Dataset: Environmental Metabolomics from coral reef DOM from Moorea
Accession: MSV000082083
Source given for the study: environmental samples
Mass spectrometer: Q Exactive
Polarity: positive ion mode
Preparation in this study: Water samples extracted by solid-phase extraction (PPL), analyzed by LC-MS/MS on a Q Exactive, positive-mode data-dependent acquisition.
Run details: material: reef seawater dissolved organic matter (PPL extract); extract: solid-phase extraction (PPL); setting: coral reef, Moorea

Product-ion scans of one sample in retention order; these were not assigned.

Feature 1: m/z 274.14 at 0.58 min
masses = [82.065, 83.049, 90.977, 91.980, 110.060, 134.060, 135.044, 140.034, 157.097, 164.921, 180.065, 181.049, 198.076, 205.959, 257.113, 274.139]
heights = [2, 2, 100, 7, 2, 3, 3, 2, 2, 6, 3, 3, 4, 10, 19, 27]

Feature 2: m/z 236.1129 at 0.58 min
masses = [85.028, 99.044, 104.107, 117.055, 159.065]
heights = [3, 3, 37, 6, 100]

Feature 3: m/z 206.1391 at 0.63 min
masses = [83.049, 84.045, 84.081, 85.029, 86.060, 87.044, 88.076, 97.028, 97.065, 98.060, 99.044, 100.076, 101.060, 102.055, 110.060, 111.044, 112.076, 113.060, 114.055, 114.091, 116.071, 118.086, 124.076, 126.055, 128.071, 130.086, 132.102, 142.086, 146.081, 156.066, 156.102, 170.081, 174.113, 188.092, 188.128, 206.139]
heights = [9, 13, 8, 10, 7, 4, 23, 5, 5, 35, 8, 9, 6, 6, 5, 10, 16, 8, 8, 8, 15, 14, 4, 14, 16, 4, 12, 19, 6, 7, 9, 12, 63, 8, 7, 100]

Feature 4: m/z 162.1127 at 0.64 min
masses = [82.065, 83.049, 84.045, 84.081, 85.029, 85.065, 86.060, 88.039, 88.076, 94.065, 98.060, 100.076, 102.055, 102.091, 103.039, 112.076, 113.060, 116.071, 118.086, 120.065, 126.055, 130.050, 130.086, 144.066, 144.102, 162.113]
heights = [3, 3, 19, 12, 3, 8, 2, 6, 4, 2, 7, 6, 14, 3, 4, 24, 6, 16, 8, 2, 4, 4, 100, 6, 7, 39]

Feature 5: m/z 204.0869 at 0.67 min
masses = [81.034, 83.049, 84.045, 85.029, 96.044, 97.028, 98.060, 99.044, 109.028, 111.044, 114.055, 126.055, 127.039, 138.055, 142.050, 142.086, 144.066, 162.076, 168.066, 186.076, 204.086]
heights = [2, 2, 49, 3, 12, 9, 12, 3, 5, 3, 3, 87, 4, 100, 2, 4, 37, 3, 15, 10, 8]

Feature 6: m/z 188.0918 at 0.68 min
masses = [82.065, 83.049, 84.045, 85.029, 86.060, 96.044, 98.060, 100.076, 110.060, 111.044, 114.055, 124.076, 126.055, 128.071, 129.055, 146.081, 152.071, 170.081, 188.092]
heights = [10, 33, 100, 12, 9, 2, 8, 6, 20, 60, 3, 2, 85, 85, 5, 9, 8, 41, 16]

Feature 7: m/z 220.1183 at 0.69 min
masses = [82.065, 83.049, 84.045, 85.029, 86.060, 88.076, 97.065, 98.060, 99.044, 100.076, 101.060, 110.060, 111.044, 112.076, 113.060, 114.055, 116.071, 124.076, 125.060, 126.055, 128.071, 129.055, 142.050, 142.086, 146.081, 152.071, 154.050, 156.102, 160.098, 170.081, 174.127, 188.092, 188.128, 202.109, 202.126, 220.114]
heights = [7, 27, 68, 10, 7, 5, 4, 6, 6, 7, 6, 22, 42, 4, 10, 5, 6, 4, 4, 100, 66, 5, 6, 7, 9, 13, 4, 3, 3, 65, 3, 29, 8, 7, 4, 9]

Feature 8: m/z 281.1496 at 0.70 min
masses = [84.044, 97.028, 111.044, 126.055, 127.039, 138.055, 144.066, 168.065, 182.081, 186.076, 200.092, 204.087, 218.102, 219.149, 221.130, 236.112, 245.129, 263.139, 281.150]
heights = [1, 1, 1, 7, 1, 3, 2, 2, 1, 2, 1, 5, 3, 1, 1, 1, 26, 25, 100]

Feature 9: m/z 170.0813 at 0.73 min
masses = [82.065, 83.049, 84.045, 84.081, 86.060, 96.045, 98.060, 100.076, 110.060, 111.044, 124.006, 124.076, 126.055, 128.071, 128.951, 138.091, 146.962, 146.995, 152.071, 152.107, 170.081]
heights = [18, 48, 30, 3, 12, 2, 10, 6, 26, 76, 2, 4, 8, 100, 9, 3, 9, 2, 8, 5, 11]

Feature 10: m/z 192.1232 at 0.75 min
masses = [83.049, 84.045, 84.081, 85.029, 86.060, 87.044, 88.076, 96.045, 97.029, 97.065, 98.060, 99.044, 100.076, 101.060, 101.084, 102.055, 110.060, 112.076, 113.060, 114.055, 114.092, 116.071, 118.086, 119.049, 124.076, 126.055, 128.019, 130.086, 132.102, 142.086, 156.066, 156.102, 160.097, 174.077, 174.113, 192.123]
heights = [7, 11, 5, 7, 7, 6, 11, 3, 7, 4, 34, 17, 12, 4, 3, 12, 5, 19, 7, 16, 6, 8, 28, 18, 4, 11, 3, 3, 6, 20, 15, 6, 47, 5, 30, 100]

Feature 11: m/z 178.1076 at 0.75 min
masses = [82.065, 83.049, 84.045, 84.081, 85.029, 85.065, 86.060, 87.044, 88.022, 88.039, 88.076, 98.060, 99.044, 100.076, 101.060, 101.084, 102.055, 104.071, 105.070, 110.060, 111.044, 114.092, 116.070, 118.086, 122.097, 126.025, 128.071, 131.975, 135.031, 142.086, 146.081, 160.076, 160.097, 172.941, 172.955, 178.108]
heights = [8, 16, 50, 3, 16, 4, 15, 15, 10, 4, 4, 34, 11, 19, 4, 4, 14, 7, 7, 15, 3, 5, 6, 30, 3, 5, 23, 3, 15, 19, 54, 3, 98, 6, 3, 100]

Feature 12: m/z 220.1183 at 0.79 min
masses = [82.065, 83.049, 84.045, 85.028, 86.060, 96.044, 96.081, 97.028, 97.065, 98.060, 99.044, 100.076, 101.060, 110.060, 111.044, 114.055, 122.060, 124.076, 125.060, 126.055, 128.071, 132.066, 140.071, 142.050, 142.086, 146.081, 150.076, 152.071, 160.061, 166.087, 170.081, 178.072, 184.096, 188.092, 202.107, 220.117]
heights = [13, 51, 66, 27, 14, 11, 12, 12, 24, 24, 29, 20, 14, 37, 58, 27, 23, 18, 59, 100, 92, 16, 25, 35, 51, 17, 13, 20, 12, 24, 85, 27, 24, 43, 23, 25]

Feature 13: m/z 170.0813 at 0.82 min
masses = [82.065, 83.049, 84.045, 86.060, 98.060, 100.076, 110.060, 111.044, 124.076, 126.055, 128.071, 128.951, 146.961, 152.071, 170.081]
heights = [16, 44, 28, 11, 10, 5, 22, 76, 3, 7, 100, 4, 5, 7, 9]

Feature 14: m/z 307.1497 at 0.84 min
masses = [82.065, 84.045, 85.029, 86.060, 88.076, 98.060, 110.060, 125.071, 126.055, 128.071, 134.060, 135.044, 135.056, 138.055, 152.071, 162.055, 167.082, 168.066, 176.071, 177.066, 179.083, 180.065, 193.097, 194.081, 203.082, 212.092, 221.093, 229.119, 235.108, 253.118, 257.113, 271.129, 275.128, 289.139, 290.124, 307.151]
heights = [7, 10, 7, 7, 10, 8, 15, 8, 13, 11, 16, 11, 7, 15, 17, 7, 10, 9, 7, 14, 7, 10, 17, 17, 7, 9, 8, 7, 28, 27, 6, 34, 7, 50, 7, 100]

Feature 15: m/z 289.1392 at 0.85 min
masses = [82.065, 83.060, 84.045, 86.060, 87.044, 88.076, 98.060, 101.071, 110.060, 111.044, 113.060, 124.075, 126.055, 128.071, 131.070, 134.060, 135.044, 136.076, 141.055, 151.086, 152.071, 154.050, 169.098, 170.081, 180.066, 187.108, 194.081, 211.108, 212.092, 229.118, 245.149, 253.119, 257.113, 271.128, 272.113, 289.139]
heights = [4, 4, 4, 3, 6, 3, 6, 3, 6, 3, 3, 3, 3, 4, 3, 8, 5, 3, 4, 5, 8, 3, 3, 3, 6, 5, 3, 3, 3, 7, 3, 3, 5, 14, 14, 100]

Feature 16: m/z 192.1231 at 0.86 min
masses = [82.065, 83.049, 84.045, 84.081, 85.029, 85.065, 86.060, 87.044, 88.076, 97.065, 98.060, 99.044, 100.076, 101.060, 101.084, 102.055, 110.060, 112.076, 113.060, 114.091, 116.071, 118.086, 124.076, 128.071, 132.102, 142.086, 160.097, 174.113, 192.123]
heights = [2, 6, 16, 5, 6, 3, 11, 7, 10, 4, 39, 3, 13, 4, 5, 20, 5, 7, 10, 6, 4, 89, 2, 6, 4, 19, 100, 11, 52]

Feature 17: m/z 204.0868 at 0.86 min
masses = [84.044, 96.044, 97.028, 98.060, 109.028, 114.055, 126.055, 127.039, 138.055, 142.086, 144.066, 162.076, 168.066, 186.076, 204.086]
heights = [61, 10, 7, 12, 3, 3, 100, 4, 87, 5, 34, 3, 13, 9, 8]

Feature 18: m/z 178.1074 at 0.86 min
masses = [82.065, 83.049, 84.045, 85.029, 85.065, 86.032, 86.060, 87.044, 88.022, 88.039, 98.060, 99.044, 100.047, 100.076, 101.060, 102.055, 104.071, 110.060, 111.044, 116.071, 118.050, 118.086, 128.071, 129.055, 142.086, 146.081, 160.097, 178.107]
heights = [5, 7, 77, 27, 2, 3, 11, 12, 2, 8, 12, 5, 2, 9, 5, 8, 55, 6, 5, 2, 3, 3, 31, 3, 4, 100, 18, 36]

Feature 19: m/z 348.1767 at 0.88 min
masses = [82.065, 84.045, 86.060, 98.060, 110.060, 123.044, 124.076, 125.071, 126.055, 128.071, 134.060, 135.044, 136.062, 136.076, 138.055, 151.086, 152.070, 167.082, 176.071, 180.066, 193.097, 194.081, 195.064, 212.092, 221.092, 235.108, 236.092, 253.119, 271.127, 289.140, 290.123, 295.130, 313.140, 330.168, 331.150, 348.179]
heights = [4, 4, 5, 6, 11, 9, 4, 4, 4, 8, 9, 10, 7, 5, 7, 5, 8, 4, 4, 4, 6, 16, 6, 5, 6, 10, 7, 5, 4, 15, 5, 5, 7, 8, 31, 100]

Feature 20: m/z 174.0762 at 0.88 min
masses = [84.045, 86.060, 96.044, 97.028, 100.076, 114.055, 126.055, 156.066, 174.076]
heights = [72, 3, 5, 7, 3, 26, 100, 9, 7]

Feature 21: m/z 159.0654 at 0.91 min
masses = [75.044, 81.034, 83.013, 83.049, 85.029, 85.065, 87.044, 88.076, 88.968, 90.948, 95.049, 97.008, 97.028, 99.044, 101.060, 102.055, 105.048, 106.992, 107.950, 109.029, 111.044, 113.024, 113.060, 114.055, 114.091, 117.055, 125.002, 125.961, 127.039, 128.951, 135.945, 141.018, 141.055, 146.961, 153.956, 159.066]
heights = [7, 28, 2, 7, 100, 5, 5, 6, 5, 5, 5, 3, 25, 58, 4, 19, 11, 4, 4, 14, 8, 3, 19, 6, 5, 13, 6, 8, 30, 17, 10, 4, 10, 15, 8, 65]

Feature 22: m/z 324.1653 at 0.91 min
masses = [82.065, 83.049, 84.045, 85.029, 86.060, 87.044, 88.076, 97.028, 98.060, 99.044, 100.076, 101.060, 102.055, 110.060, 111.044, 112.076, 115.039, 116.071, 118.086, 121.029, 122.060, 126.055, 127.039, 128.071, 130.086, 138.055, 142.087, 144.066, 146.081, 160.097, 164.092, 178.107, 242.102, 274.128, 292.139, 306.155]
heights = [7, 9, 17, 16, 6, 16, 6, 6, 11, 7, 8, 6, 7, 9, 8, 6, 5, 13, 6, 5, 4, 7, 7, 15, 29, 6, 8, 7, 100, 39, 4, 10, 5, 11, 38, 23]

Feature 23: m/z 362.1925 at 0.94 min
masses = [82.065, 84.044, 97.076, 98.060, 108.081, 109.076, 110.060, 124.076, 126.055, 134.060, 135.044, 136.076, 138.055, 150.092, 152.071, 168.066, 177.102, 178.087, 180.066, 194.081, 212.092, 221.092, 227.140, 235.109, 253.119, 286.177, 295.129, 303.156, 304.139, 312.155, 313.139, 327.155, 330.165, 344.180, 345.166, 362.198]
heights = [10, 8, 5, 5, 8, 5, 10, 8, 12, 13, 6, 10, 12, 8, 12, 7, 7, 5, 5, 17, 7, 5, 5, 7, 7, 5, 6, 15, 28, 7, 20, 6, 8, 6, 28, 100]

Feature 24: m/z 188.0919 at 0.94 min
masses = [82.065, 83.049, 84.045, 85.029, 86.060, 98.060, 100.076, 110.060, 111.044, 114.055, 124.076, 126.055, 128.071, 129.055, 140.071, 146.081, 152.071, 170.081, 188.092]
heights = [9, 27, 77, 28, 10, 7, 4, 17, 67, 3, 2, 71, 100, 9, 2, 11, 8, 33, 13]

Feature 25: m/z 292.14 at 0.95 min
masses = [84.044, 87.044, 88.076, 94.065, 95.049, 97.029, 98.060, 99.044, 110.060, 111.044, 112.076, 115.039, 116.071, 122.060, 126.055, 130.086, 138.055, 139.039, 140.071, 142.050, 142.086, 160.061, 164.071, 172.097, 181.050, 182.081, 190.108, 200.092, 215.103, 224.091, 232.118, 242.102, 256.117, 260.113, 274.128, 292.141]
heights = [8, 7, 4, 4, 4, 3, 6, 4, 4, 5, 5, 4, 52, 4, 10, 12, 5, 5, 4, 4, 4, 3, 7, 4, 6, 5, 5, 4, 4, 5, 4, 9, 6, 9, 37, 100]

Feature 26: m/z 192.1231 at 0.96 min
masses = [81.034, 82.065, 83.049, 84.045, 84.081, 85.029, 85.065, 86.060, 87.044, 88.039, 88.076, 97.065, 98.060, 99.044, 100.076, 101.060, 101.083, 102.055, 104.071, 110.060, 111.044, 112.076, 113.060, 114.091, 116.071, 118.086, 119.049, 124.076, 128.071, 142.086, 143.070, 146.081, 160.097, 174.113, 174.952, 192.123]
heights = [4, 9, 7, 100, 3, 11, 8, 19, 9, 5, 10, 18, 57, 100, 18, 24, 4, 10, 36, 11, 6, 12, 17, 15, 17, 62, 13, 3, 27, 29, 26, 9, 97, 24, 3, 78]

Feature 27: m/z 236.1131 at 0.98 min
masses = [83.049, 84.045, 85.028, 86.060, 88.040, 90.055, 96.044, 97.028, 98.060, 99.044, 111.044, 112.040, 113.060, 114.055, 116.071, 117.055, 118.050, 126.055, 127.039, 128.071, 138.055, 140.071, 141.055, 142.050, 144.066, 154.050, 158.081, 159.065, 162.077, 168.066, 176.092, 186.076, 194.103, 204.087, 218.102, 218.119]
heights = [3, 29, 3, 3, 3, 2, 2, 6, 9, 5, 8, 2, 2, 2, 4, 4, 22, 75, 4, 3, 12, 5, 5, 3, 8, 4, 5, 100, 3, 10, 7, 11, 3, 21, 6, 3]

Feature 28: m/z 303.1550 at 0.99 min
masses = [81.034, 83.049, 83.061, 84.045, 88.076, 97.076, 98.060, 101.059, 101.071, 107.049, 110.060, 111.044, 124.076, 126.055, 134.060, 135.044, 141.055, 145.086, 151.087, 152.071, 159.113, 166.086, 167.082, 168.066, 176.070, 184.097, 193.097, 194.081, 209.092, 226.108, 243.134, 253.120, 267.134, 271.129, 285.145, 303.156]
heights = [4, 4, 6, 6, 5, 7, 4, 4, 5, 4, 9, 5, 7, 5, 7, 5, 7, 4, 6, 18, 5, 9, 8, 4, 5, 5, 10, 10, 5, 7, 10, 6, 5, 8, 9, 100]

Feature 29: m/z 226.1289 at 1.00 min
masses = [75.044, 81.034, 83.049, 85.029, 85.065, 87.044, 97.029, 99.044, 101.060, 103.039, 105.055, 109.028, 111.044, 113.060, 115.039, 117.055, 127.039, 129.055, 131.071, 141.055, 145.050, 159.065, 164.071, 173.081, 177.076, 190.086, 191.091, 208.132]
heights = [9, 14, 3, 81, 3, 21, 25, 61, 4, 3, 8, 17, 6, 12, 4, 6, 75, 17, 6, 29, 43, 100, 3, 2, 93, 3, 2, 3]

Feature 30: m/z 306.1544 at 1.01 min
masses = [83.049, 84.045, 85.028, 87.044, 88.076, 94.065, 97.028, 98.060, 99.044, 109.065, 110.060, 112.075, 114.054, 116.070, 121.028, 126.055, 127.038, 128.070, 130.086, 135.043, 137.059, 138.054, 139.039, 156.066, 160.096, 167.070, 178.086, 181.050, 204.123, 211.073, 213.074, 219.097, 256.118, 274.129, 288.145, 306.156]
heights = [4, 6, 5, 27, 19, 4, 6, 12, 4, 6, 5, 5, 5, 4, 8, 12, 4, 4, 73, 4, 4, 6, 6, 9, 5, 4, 4, 15, 11, 9, 4, 4, 7, 22, 23, 100]

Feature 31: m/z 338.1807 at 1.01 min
masses = [82.065, 83.049, 84.045, 85.029, 86.060, 87.044, 88.076, 97.029, 98.060, 99.044, 101.060, 102.055, 110.060, 111.044, 112.076, 114.055, 114.092, 116.071, 118.086, 126.055, 127.039, 128.071, 130.087, 138.055, 142.086, 144.102, 146.081, 160.097, 168.066, 174.113, 178.108, 192.123, 288.144, 306.154, 320.168, 321.108]
heights = [7, 7, 13, 12, 9, 17, 11, 7, 19, 9, 6, 8, 8, 7, 5, 5, 7, 5, 28, 13, 5, 13, 7, 7, 17, 7, 9, 100, 5, 21, 5, 7, 8, 18, 5, 5]

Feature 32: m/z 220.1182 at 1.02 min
masses = [82.065, 83.049, 84.045, 85.029, 86.060, 98.060, 99.044, 100.076, 110.060, 111.044, 112.076, 113.060, 114.055, 124.076, 126.055, 128.071, 129.055, 142.086, 146.081, 152.071, 170.081, 188.092, 188.128, 202.108]
heights = [10, 31, 66, 14, 8, 7, 2, 4, 22, 62, 2, 2, 3, 2, 97, 79, 7, 3, 5, 15, 100, 27, 5, 5]

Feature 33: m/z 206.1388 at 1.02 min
masses = [83.049, 84.045, 84.081, 85.029, 86.060, 88.076, 97.028, 97.065, 98.060, 99.044, 100.076, 101.060, 102.055, 111.044, 112.047, 112.076, 113.060, 114.055, 114.091, 116.071, 118.086, 124.076, 126.055, 128.071, 130.086, 132.102, 142.086, 143.070, 146.081, 147.047, 156.066, 156.102, 174.077, 174.113, 188.128, 206.139]
heights = [8, 9, 13, 10, 10, 15, 6, 8, 81, 24, 10, 11, 7, 10, 5, 20, 8, 17, 10, 21, 46, 5, 8, 5, 6, 8, 42, 4, 4, 15, 25, 6, 9, 53, 5, 100]

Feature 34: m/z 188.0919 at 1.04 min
masses = [82.065, 83.049, 84.044, 85.028, 86.060, 98.060, 100.076, 110.060, 111.044, 126.055, 128.071, 129.055, 146.081, 152.071, 170.081, 188.092]
heights = [7, 27, 100, 8, 6, 5, 3, 13, 39, 91, 51, 3, 4, 6, 27, 8]

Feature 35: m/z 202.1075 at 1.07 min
masses = [75.044, 82.065, 83.049, 84.045, 85.029, 86.060, 96.044, 96.081, 97.065, 98.060, 99.044, 100.076, 101.060, 110.060, 111.044, 112.076, 114.055, 114.091, 115.075, 124.076, 125.060, 126.055, 128.071, 140.016, 140.070, 140.080, 142.050, 142.086, 143.070, 152.071, 160.097, 166.086, 170.081, 170.118, 184.097, 202.107]
heights = [25, 21, 100, 62, 13, 41, 9, 21, 24, 22, 33, 28, 16, 85, 67, 10, 33, 8, 10, 66, 58, 35, 87, 12, 10, 16, 20, 70, 23, 47, 24, 27, 38, 7, 30, 71]

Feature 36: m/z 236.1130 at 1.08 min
masses = [83.049, 84.045, 86.060, 98.060, 99.044, 110.060, 111.044, 117.055, 126.055, 128.071, 130.050, 138.055, 144.066, 159.065, 168.066, 186.077, 201.076, 204.087, 204.121, 218.119]
heights = [3, 6, 3, 2, 2, 4, 7, 4, 12, 5, 2, 4, 5, 100, 6, 8, 3, 12, 2, 5]

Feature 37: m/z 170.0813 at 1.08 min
masses = [82.065, 83.049, 84.045, 84.081, 86.060, 98.060, 100.076, 110.060, 110.097, 111.044, 124.076, 124.112, 126.055, 128.071, 128.951, 138.092, 146.962, 152.071, 152.107, 170.081]
heights = [24, 82, 76, 3, 18, 15, 8, 44, 2, 79, 5, 4, 16, 100, 4, 10, 3, 11, 21, 14]

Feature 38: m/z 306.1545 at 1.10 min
masses = [81.034, 84.045, 85.029, 87.044, 88.076, 97.028, 98.060, 109.065, 110.060, 111.044, 112.076, 114.055, 115.039, 116.071, 121.028, 126.055, 126.091, 127.039, 130.086, 135.044, 138.055, 139.039, 153.055, 156.066, 160.097, 168.066, 169.049, 181.050, 193.050, 196.097, 204.124, 213.076, 224.093, 256.118, 274.129, 288.142]
heights = [4, 6, 5, 34, 24, 6, 14, 10, 6, 5, 6, 5, 4, 4, 11, 9, 5, 5, 100, 4, 8, 5, 5, 4, 4, 6, 5, 28, 6, 4, 9, 7, 4, 7, 63, 18]

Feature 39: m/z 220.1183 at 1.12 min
masses = [82.065, 83.049, 84.045, 85.029, 86.060, 98.060, 100.076, 110.060, 111.044, 114.055, 126.055, 128.071, 129.055, 146.081, 152.071, 170.081, 188.092, 188.128, 202.108]
heights = [6, 17, 66, 4, 6, 4, 3, 18, 31, 3, 100, 47, 2, 10, 11, 54, 28, 5, 3]

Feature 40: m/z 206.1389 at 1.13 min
masses = [83.049, 84.045, 84.081, 85.029, 86.060, 88.076, 97.065, 98.060, 99.044, 100.076, 101.060, 102.055, 110.060, 111.044, 112.076, 113.060, 114.055, 114.091, 116.053, 116.071, 118.086, 124.076, 128.071, 130.086, 132.102, 142.086, 146.060, 146.082, 147.047, 156.066, 156.102, 157.087, 174.077, 174.113, 188.128, 206.139]
heights = [4, 3, 4, 8, 6, 11, 15, 23, 32, 6, 4, 6, 4, 4, 12, 5, 4, 8, 2, 3, 67, 4, 3, 4, 8, 12, 3, 3, 11, 7, 5, 2, 4, 28, 6, 100]
